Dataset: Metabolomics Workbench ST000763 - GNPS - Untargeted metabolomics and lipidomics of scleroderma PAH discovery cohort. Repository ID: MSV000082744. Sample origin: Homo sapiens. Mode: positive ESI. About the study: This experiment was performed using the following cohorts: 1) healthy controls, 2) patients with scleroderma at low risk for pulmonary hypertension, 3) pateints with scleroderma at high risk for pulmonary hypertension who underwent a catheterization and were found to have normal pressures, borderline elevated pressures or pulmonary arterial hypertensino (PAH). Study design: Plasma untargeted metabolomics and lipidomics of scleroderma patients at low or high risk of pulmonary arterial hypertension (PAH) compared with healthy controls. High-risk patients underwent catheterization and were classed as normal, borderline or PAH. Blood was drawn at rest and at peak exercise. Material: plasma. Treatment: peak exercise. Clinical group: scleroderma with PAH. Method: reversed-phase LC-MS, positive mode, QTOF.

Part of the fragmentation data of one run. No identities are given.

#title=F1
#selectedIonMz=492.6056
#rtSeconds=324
Ion m/z,Int.
100.1133,261
101.1168,137
102.1281,208
141.1639,43
149.0212,67
165.0855,66
251.0489,69
289.1823,48
307.1096,102
363.1688,219
419.2351,151
429.3704,999
447.3446,342
475.2947,220

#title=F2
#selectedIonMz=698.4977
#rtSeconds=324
Ion m/z,Int.
119.0853,673
385.2892,374
413.3351,55
519.3513,310
533.3394,126
533.3851,314
638.1541,138
653.4380,999
653.4647,278

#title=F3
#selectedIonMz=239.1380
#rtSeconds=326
Ion m/z,Int.
84.0872,74
105.0312,83
110.0201,17
112.0349,69
127.0514,256
128.0323,110
137.0411,57
155.0434,283
163.0774,145
197.0882,194
239.1412,999

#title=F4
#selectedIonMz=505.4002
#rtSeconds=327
Ion m/z,Int.
59.0626,420
360.1843,43
371.3225,29
445.3653,48
470.3679,82
488.3270,67
505.3975,999

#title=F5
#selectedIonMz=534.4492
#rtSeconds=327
Ion m/z,Int.
88.0775,655
88.1133,730
397.0511,130
439.1189,342
439.1392,274
457.1224,93
517.3401,99
517.4059,50
534.4498,999

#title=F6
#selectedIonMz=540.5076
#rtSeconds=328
Ion m/z,Int.
59.0625,94
59.0680,149
100.1127,107
133.0917,14
327.1991,68
423.3415,77
492.2059,111
540.5060,999

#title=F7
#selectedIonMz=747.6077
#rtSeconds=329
Ion m/z,Int.
184.0733,417
689.5563,999
747.6004,852

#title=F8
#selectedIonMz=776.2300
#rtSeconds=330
Ion m/z,Int.
184.0697,36
207.0347,24
223.0620,75
266.9974,56
281.0523,135
297.0812,50
341.0216,133
355.0687,356
371.1004,334
389.1127,28
415.0349,53
429.0851,195
445.1170,183
503.1068,118
519.1362,37
571.4736,16
593.4583,78
617.1829,32
717.4521,89
741.1937,99
749.5580,18
776.2289,999

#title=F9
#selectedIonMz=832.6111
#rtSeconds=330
Ion m/z,Int.
184.0731,273
563.3549,60
647.4521,89
676.4537,43
687.4854,102
774.5607,999

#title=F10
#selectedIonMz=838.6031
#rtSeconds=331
Ion m/z,Int.
184.0737,112
780.5536,999
838.6019,244

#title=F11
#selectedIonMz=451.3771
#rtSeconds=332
Ion m/z,Int.
59.0620,153
60.0819,54
100.1147,134
151.0803,154
165.0881,83
179.0473,74
219.1411,41
251.1606,88
265.1783,75
279.1856,70
352.1830,78
352.3568,999
367.1945,80
367.2099,80
368.2127,53
391.3251,119
409.3324,431
416.2693,113
416.3528,57
421.7554,247
433.4297,58

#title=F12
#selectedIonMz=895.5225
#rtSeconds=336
Ion m/z,Int.
111.0913,13
219.1728,9
283.0191,85
552.3261,22
613.5179,15
613.5413,23
635.4927,100
635.5239,8
780.5433,35
808.5665,168
810.4800,27
835.4940,9
835.5491,68
895.5259,999

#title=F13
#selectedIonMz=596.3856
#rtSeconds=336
Ion m/z,Int.
327.0746,78
383.1386,223
439.2051,519
495.2643,389
551.3275,763
596.3876,999

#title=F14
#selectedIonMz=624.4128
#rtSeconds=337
Ion m/z,Int.
74.0987,336
100.1118,93
133.0597,53
473.3562,201
607.4298,171
624.4211,999

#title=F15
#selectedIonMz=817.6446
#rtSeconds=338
Ion m/z,Int.
184.0732,221
219.1745,84
576.2640,71
632.3301,44
688.3885,50
730.5346,999
744.4520,92
758.5684,63
759.5694,132

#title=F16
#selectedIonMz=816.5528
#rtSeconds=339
Ion m/z,Int.
184.0735,151
757.5582,83
758.5569,821
816.5464,999

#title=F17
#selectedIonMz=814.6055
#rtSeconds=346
Ion m/z,Int.
184.0740,129
756.5519,999
814.6014,215

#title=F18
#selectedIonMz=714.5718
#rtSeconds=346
Ion m/z,Int.
184.0733,340
542.4873,205
573.4783,48
666.4783,371
703.5739,999
704.5731,65

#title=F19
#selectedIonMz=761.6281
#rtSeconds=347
Ion m/z,Int.
184.0730,273
703.5717,999

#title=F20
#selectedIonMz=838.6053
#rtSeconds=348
Ion m/z,Int.
184.0728,125
780.5507,999
838.6043,188

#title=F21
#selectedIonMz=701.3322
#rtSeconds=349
Ion m/z,Int.
125.0008,60
184.0738,999
683.5729,186
684.4780,47

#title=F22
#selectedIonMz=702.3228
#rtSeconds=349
Ion m/z,Int.
184.0737,999
355.0670,83
685.4458,86
685.5549,115

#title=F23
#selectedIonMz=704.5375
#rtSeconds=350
Ion m/z,Int.
125.0005,61
184.0732,999
185.0763,375
686.5670,95

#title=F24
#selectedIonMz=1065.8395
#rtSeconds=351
Ion m/z,Int.
184.0755,234
542.4744,86
666.5061,362
703.5799,999
725.5547,650
780.5573,167
782.5536,45
806.5720,104
1065.8508,645

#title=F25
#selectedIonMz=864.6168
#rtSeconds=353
Ion m/z,Int.
184.0734,115
604.5369,79
806.5674,999
864.6185,235

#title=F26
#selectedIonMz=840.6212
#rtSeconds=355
Ion m/z,Int.
184.0736,139
782.5691,999
840.6091,263

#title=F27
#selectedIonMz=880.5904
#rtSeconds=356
Ion m/z,Int.
603.5346,999
863.5615,125
880.5808,525

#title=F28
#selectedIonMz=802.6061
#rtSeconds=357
Ion m/z,Int.
184.0722,408
219.1739,484
220.1757,191
502.3302,42
619.4666,892
743.4586,999
744.5524,848
785.5381,80

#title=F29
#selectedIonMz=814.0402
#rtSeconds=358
Ion m/z,Int.
184.0710,51
341.3059,49
342.3080,77
627.5305,123
628.5361,999
629.5389,82
814.0395,287

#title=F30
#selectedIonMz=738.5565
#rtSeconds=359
Ion m/z,Int.
146.9843,45
184.0733,109
313.2721,106
533.4908,63
542.4809,116
542.4982,86
549.4895,126
555.4774,286
568.5081,241
597.4865,999
666.4734,61
666.4910,102
679.4660,652
692.4957,308
725.5609,748
736.2114,187

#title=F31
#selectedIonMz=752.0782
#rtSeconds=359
Ion m/z,Int.
568.5030,737
569.5077,165
692.4983,999
693.4998,224

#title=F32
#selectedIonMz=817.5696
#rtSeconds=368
Ion m/z,Int.
184.0726,237
758.5633,111
759.5643,999
782.5755,46
783.5717,50
784.5795,61

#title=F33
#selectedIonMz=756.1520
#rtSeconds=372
Ion m/z,Int.
184.0743,999
185.0624,48

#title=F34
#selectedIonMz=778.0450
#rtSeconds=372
Ion m/z,Int.
163.0164,9
184.0746,21
185.0782,12
443.2555,33
475.2039,11
478.3264,145
479.3288,58
479.3532,10
490.2871,14
502.3275,126
503.3256,59
575.4915,31
575.5170,22
623.5115,19
640.2642,19
649.9296,51
664.2543,13
737.4479,10
760.5910,14
761.4359,14
775.5273,10
778.0429,999

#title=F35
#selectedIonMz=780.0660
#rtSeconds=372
Ion m/z,Int.
146.9792,69
184.0727,718
575.4786,49
575.5071,54
597.4812,623
597.5173,54
721.4726,999
758.5692,913
759.5331,186
759.5728,974
760.5560,202
760.5844,408

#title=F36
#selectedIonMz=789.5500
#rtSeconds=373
Ion m/z,Int.
184.0725,96
478.3326,66
502.3209,121
526.3348,83
603.5218,51
604.5349,257
661.4308,66
772.5350,43
789.5400,999

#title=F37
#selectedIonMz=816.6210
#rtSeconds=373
Ion m/z,Int.
184.0724,158
758.5659,999

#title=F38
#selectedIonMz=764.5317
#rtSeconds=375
Ion m/z,Int.
579.5337,999
623.5026,581
764.5333,755

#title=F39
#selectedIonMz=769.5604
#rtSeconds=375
Ion m/z,Int.
184.0729,285
579.5333,108
580.5359,999
597.4841,105
721.4771,114
752.5452,71
758.5665,769
759.5731,43

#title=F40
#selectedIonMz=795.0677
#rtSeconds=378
Ion m/z,Int.
184.0719,673
185.0756,126
186.0793,56
758.5715,153
780.5457,120
781.5549,196
782.5660,55
783.5679,80
784.5826,999
785.5866,723
786.5905,909
787.5927,515
788.5833,129
788.6166,60
795.0617,111

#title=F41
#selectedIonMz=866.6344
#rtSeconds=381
Ion m/z,Int.
184.0747,120
808.5811,999

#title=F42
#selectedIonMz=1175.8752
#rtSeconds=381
Ion m/z,Int.
184.0743,91
758.5715,239
759.5659,115
780.5502,53
781.5397,65
782.5609,309
783.5644,134
784.5804,999
785.5881,525
786.5875,61
786.6205,79
806.5468,76
806.5739,77
807.5787,162
808.5875,288
809.5884,116

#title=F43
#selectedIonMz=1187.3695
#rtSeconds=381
Ion m/z,Int.
184.0718,76
747.4896,54
784.5831,578
785.5801,78
806.5623,999
807.5662,85
1187.3580,461

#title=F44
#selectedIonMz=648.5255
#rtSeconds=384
Ion m/z,Int.
285.2455,50
337.2746,999
339.2864,183
613.4814,998
631.4915,268

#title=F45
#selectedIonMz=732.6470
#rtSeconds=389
Ion m/z,Int.
125.0002,40
184.0738,999
185.0771,284
714.6018,75

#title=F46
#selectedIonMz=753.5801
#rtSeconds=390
Ion m/z,Int.
570.5217,154
580.5383,61
694.5095,333
753.5865,999

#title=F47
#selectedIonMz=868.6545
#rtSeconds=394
Ion m/z,Int.
184.0731,124
768.5909,66
769.5947,69
810.6006,999
868.6519,220

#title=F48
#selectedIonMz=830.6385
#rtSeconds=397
Ion m/z,Int.
184.0734,766
185.0731,73
185.0859,41
647.4951,196
743.5525,59
743.5963,92
771.4643,136
771.4929,221
772.5802,999

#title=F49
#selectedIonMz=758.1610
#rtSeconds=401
Ion m/z,Int.
184.0735,999

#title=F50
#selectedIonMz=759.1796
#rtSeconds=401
Ion m/z,Int.
184.0734,999
185.0757,98

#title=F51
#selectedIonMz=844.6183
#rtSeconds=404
Ion m/z,Int.
184.0735,180
786.6003,999
844.6271,580

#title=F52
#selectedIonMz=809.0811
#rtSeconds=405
Ion m/z,Int.
146.9815,114
184.0722,999
185.0734,54
603.5375,282
625.5165,644
626.5125,154
749.5104,792
750.5002,140
750.5235,82
761.5701,40
782.5483,45
782.5759,57
786.6079,113
787.5931,41
789.6073,86
806.5860,50
809.0741,236

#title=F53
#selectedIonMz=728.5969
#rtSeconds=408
Ion m/z,Int.
236.2354,45
337.2724,328
338.2781,380
339.2814,272
390.2747,138
391.2816,238
392.2835,119
461.2824,44
548.5360,95
586.5179,61
587.5368,999
710.5313,47
710.5901,293

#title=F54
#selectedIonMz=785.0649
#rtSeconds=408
Ion m/z,Int.
184.0725,999
185.0774,67

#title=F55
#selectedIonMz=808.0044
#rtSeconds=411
Ion m/z,Int.
184.0738,789
185.0777,72
506.3499,57
603.5372,99
625.5131,386
652.5351,79
749.5181,377
786.5978,922
787.6027,999
788.6083,461

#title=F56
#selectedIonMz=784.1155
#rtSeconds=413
Ion m/z,Int.
184.0736,999
185.0777,101
780.5563,70

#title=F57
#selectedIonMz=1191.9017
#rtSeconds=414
Ion m/z,Int.
184.0732,149
750.5131,59
786.5997,999
787.6035,878
788.6046,351
789.6080,50
808.5792,619
809.5839,704
810.5903,629
811.5983,245
812.5950,63

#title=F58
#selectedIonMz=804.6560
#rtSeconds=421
Ion m/z,Int.
184.0722,151
746.6046,999
804.6539,163

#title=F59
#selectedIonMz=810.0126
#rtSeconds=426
Ion m/z,Int.
124.9987,52
146.9801,57
184.0724,999
604.5423,76
626.5147,290
626.5457,56
626.5684,52
749.5139,42
749.6124,60
750.5115,407
750.5662,197
784.5745,200
785.5815,94
807.6142,44

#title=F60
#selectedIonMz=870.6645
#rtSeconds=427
Ion m/z,Int.
184.0732,119
812.6145,999

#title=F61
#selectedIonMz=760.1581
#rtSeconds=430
Ion m/z,Int.
184.0736,999

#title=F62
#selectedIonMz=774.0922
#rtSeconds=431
Ion m/z,Int.
184.0717,999
185.0771,109
492.3457,40
579.5308,47
601.5108,59
725.5035,51
726.5092,74
762.6021,628
763.6010,585
774.0866,313

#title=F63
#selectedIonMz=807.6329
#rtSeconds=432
Ion m/z,Int.
184.0733,59
185.0764,9
579.5312,157
624.5676,121
720.5547,97
748.5580,212
807.6295,999
